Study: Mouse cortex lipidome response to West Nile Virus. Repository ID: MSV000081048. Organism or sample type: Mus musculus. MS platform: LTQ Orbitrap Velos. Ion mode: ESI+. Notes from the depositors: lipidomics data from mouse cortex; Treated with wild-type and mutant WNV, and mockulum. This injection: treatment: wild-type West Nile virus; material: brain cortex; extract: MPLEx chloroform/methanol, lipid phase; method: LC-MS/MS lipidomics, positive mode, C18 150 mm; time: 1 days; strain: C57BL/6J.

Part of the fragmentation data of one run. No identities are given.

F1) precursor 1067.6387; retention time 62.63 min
289.772 3
417.289 7
787.331 23
843.391 100
899.454 99
955.517 85
1011.578 10

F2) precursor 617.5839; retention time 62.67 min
149.118 3
264.228 3
265.254 4
275.298 6
279.166 11
287.245 9
289.176 11
293.176 9
305.186 25
307.227 100
309.351 17
311.336 3
313.284 3
327.306 6
333.269 13
335.384 4
351.310 7
361.271 4
559.634 3
581.616 9
599.567 68
600.392 3

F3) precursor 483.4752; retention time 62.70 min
211.257 4
259.271 3
411.448 11
425.250 4
465.500 100
466.426 7

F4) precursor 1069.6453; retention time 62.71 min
101.919 5
110.863 6
127.997 5
186.200 6
187.984 5
297.138 6
390.083 6
398.678 5
453.677 5
530.349 5
788.322 8
789.336 18
843.385 10
844.157 5
844.393 53
845.398 75
859.402 5
900.457 39
901.463 100
956.522 23
957.525 84
1013.579 14

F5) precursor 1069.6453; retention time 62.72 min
956.552 5
957.596 15
1012.796 18
1013.657 100

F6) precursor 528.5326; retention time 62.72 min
185.166 39
264.208 59
271.242 17
388.384 77
396.938 69
418.440 100
438.284 48
468.398 33
478.434 53
483.473 34
492.597 25
511.356 80

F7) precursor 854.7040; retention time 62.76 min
115.086 4
130.095 4
130.106 4
153.979 3
159.183 4
184.073 100
185.077 8
275.106 5
306.847 4
445.340 4
542.082 4
590.262 4
607.948 4
811.573 6

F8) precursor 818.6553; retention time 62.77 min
184.001 100
264.329 4
496.884 3
516.629 8
534.260 4
566.258 5
567.418 5
633.619 6
656.844 31
746.968 6
800.781 3

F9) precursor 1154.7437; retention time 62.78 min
299.252 6
503.410 9
504.569 3
528.501 4
532.389 5
656.708 6
799.716 5
816.931 4
971.905 4
979.792 5
985.747 4
1025.893 5
1041.573 5
1067.672 21
1095.595 16
1096.873 100
1110.072 4
1112.000 3
1122.990 11
1135.179 4
1137.175 14
1138.141 10

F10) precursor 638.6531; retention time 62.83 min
284.346 8
299.242 27
312.293 20
327.378 11
511.352 10
582.299 55
620.597 81
621.539 100

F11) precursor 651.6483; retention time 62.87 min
145.091 3
341.343 4
342.199 10
385.391 4
594.083 16
594.762 100
608.043 4
616.875 4
617.967 4
634.825 31

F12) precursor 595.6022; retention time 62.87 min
309.326 21
310.309 68
311.313 100
312.317 24
327.337 31
328.340 46
329.343 11

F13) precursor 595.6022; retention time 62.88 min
309.292 56
310.302 100
311.274 44
312.284 7
327.320 22
328.291 25
329.318 11
576.567 8
577.665 9

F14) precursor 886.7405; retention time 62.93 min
90.933 4
142.117 7
245.877 6
252.268 13
255.273 6
264.268 100
282.279 10
328.325 5
425.299 5
514.736 5
565.652 5
590.338 5
618.613 16
621.316 5
630.619 40
642.876 5
648.633 8

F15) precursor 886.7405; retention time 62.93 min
645.456 4
648.828 15
767.858 3
810.865 100
826.722 4
828.749 8
850.758 78
851.766 46
868.875 6
869.670 6

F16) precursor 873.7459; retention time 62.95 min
125.000 8
184.073 100
185.077 27
186.077 19

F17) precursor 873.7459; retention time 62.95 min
184.092 34
185.141 22
222.918 17
249.018 7
371.334 5
420.921 13
430.435 24
431.949 12
434.275 8
466.381 30
467.531 20
468.441 17
506.499 74
507.360 100
531.410 10
535.362 10
559.248 25
617.551 25
711.702 30
753.837 21
774.629 9
801.836 36
826.008 27
827.799 11
854.969 56
856.670 13
863.228 23

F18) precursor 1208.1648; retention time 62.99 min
317.263 7
476.464 4
556.604 10
557.573 7
566.789 7
568.539 4
584.303 7
597.444 6
615.749 100
705.566 7
848.336 6
864.666 6
963.769 5
1054.743 7
1093.173 3
1151.208 11
1153.166 3
1164.254 4
1190.256 7

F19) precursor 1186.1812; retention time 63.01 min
250.181 25
351.159 37
437.198 21
499.605 46
530.570 36
550.448 34
556.623 12
558.465 88
560.146 39
575.328 49
578.331 32
579.500 38
596.717 41
621.530 51
678.530 59
699.401 14
725.877 68
850.995 15
1047.272 18
1097.916 35
1112.089 52
1112.721 32
1125.958 100
1128.533 94
1150.086 25
1167.685 71
1168.629 56

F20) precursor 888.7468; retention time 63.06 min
445.260 2
469.369 4
529.394 6
615.479 3
633.505 4
639.283 8
650.734 5
687.778 3
697.092 6
703.762 3
712.481 2
748.754 4
749.843 3
773.769 3
812.327 7
812.932 35
828.786 2
830.618 7
838.718 5
850.850 5
851.809 14
853.009 5
853.976 3
861.497 4
869.726 4
870.799 7
871.667 3
888.737 100

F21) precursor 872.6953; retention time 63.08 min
184.000 100
185.048 18
186.163 11
429.425 20
466.410 48
488.559 12
503.723 6
505.663 3
506.366 70
507.258 4
552.638 5
564.479 4
608.500 6
618.408 4
786.560 3
812.887 4
854.114 5
854.739 4

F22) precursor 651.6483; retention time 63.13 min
134.075 3
161.163 4
169.086 9
171.074 4
180.079 7
185.042 4
188.894 5
197.110 7
199.224 6
208.992 4
211.136 8
213.189 4
223.220 8
249.901 4
254.125 6
264.275 4
265.305 7
283.093 5
297.296 17
301.347 4
307.329 12
317.349 6
341.285 64
367.367 23
461.293 4
483.533 4
621.598 31
633.703 100

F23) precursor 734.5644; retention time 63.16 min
184.021 100
593.672 8

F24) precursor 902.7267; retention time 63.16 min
184.073 10
733.267 3
734.272 4
769.367 4
770.367 6
845.401 18
846.401 100
847.403 14
902.734 10

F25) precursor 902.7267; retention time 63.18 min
197.004 6
537.444 4
598.968 5
734.344 4
735.721 4
778.491 3
806.676 4
816.626 6
831.010 7
843.784 7
845.800 33
846.539 100
847.444 17
863.874 4
871.530 3
883.913 3

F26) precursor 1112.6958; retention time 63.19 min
294.134 5
378.214 3
387.914 10
461.103 6
484.243 4
486.395 13
505.347 26
552.554 6
654.754 17
722.568 18
743.710 6
772.356 12
782.967 12
830.746 15
856.524 13
943.011 6
965.869 16
971.759 12
1010.958 18
1037.756 14
1053.600 18
1054.923 10
1067.620 100
1082.597 14
1083.286 9
1091.933 19
1095.049 21
1096.060 16

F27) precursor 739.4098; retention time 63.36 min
339.971 17
347.401 23
365.328 100
482.556 4
601.699 3
641.727 4
720.715 3
722.149 53
722.799 3

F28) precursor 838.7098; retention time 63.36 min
120.965 4
146.981 26
184.073 65
207.998 13
262.252 3
264.269 4
278.282 4
279.285 5
290.284 33
291.287 33
292.291 9
363.103 3
640.671 3
653.544 8
654.614 12
655.619 100
773.546 5
779.611 25

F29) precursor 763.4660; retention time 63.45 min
95.085 6
97.101 4
109.101 4
184.073 100
185.077 13
322.014 7

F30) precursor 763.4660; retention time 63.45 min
183.999 100
185.049 15
186.121 4
322.005 24
389.442 30
407.420 71
507.455 4
524.584 3
525.656 3
551.664 3
745.762 5
746.550 12
